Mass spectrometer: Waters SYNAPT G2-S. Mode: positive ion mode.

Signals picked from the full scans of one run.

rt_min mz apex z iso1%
1.04 230.138 1.2e3 - -
1.04 154.062 1.2e3 - -
1.04 124.991 1.1e3 - -
1.04 283.165 7.5e2 - -
1.04 232.986 6.4e2 - -
1.04 186.993 6.2e2 - -
1.04 263.888 5.5e2 - -
1.10 184.097 3.3e3 - -
1.10 194.081 3.2e3 - -
1.10 101.060 2.9e3 - -
1.10 204.063 2.7e3 - -
1.10 185.103 2.6e3 - -
1.10 313.083 2.0e3 - -
1.10 222.074 1.9e3 - -
1.10 123.056 1.9e3 - -
1.10 238.093 1.8e3 - -
1.10 240.085 1.7e3 - -
1.10 177.066 1.4e3 - -
1.10 269.160 1.0e3 - -
1.10 308.084 1.0e3 - -
1.10 151.050 7.3e2 - -
1.10 276.180 6.9e2 - -
1.10 214.121 5.3e2 - -
1.18 366.177 2.2e3 - -
1.18 213.124 1.9e3 - -
1.18 339.093 1.8e3 - -
1.18 224.067 1.8e3 - -
1.18 198.075 1.8e3 - -
1.18 158.082 1.7e3 - -
1.18 197.054 1.6e3 - -
1.18 152.057 1.4e3 - -
1.18 211.107 1.4e3 - -
1.18 311.123 1.3e3 - -
1.18 229.032 1.1e3 - -
1.18 288.088 1.1e3 - -
1.18 182.997 1.1e3 - -
1.18 142.123 9.5e2 - -
1.18 281.074 9.4e2 - -
1.18 198.112 7.1e2 - -
1.18 183.062 6.7e2 - -
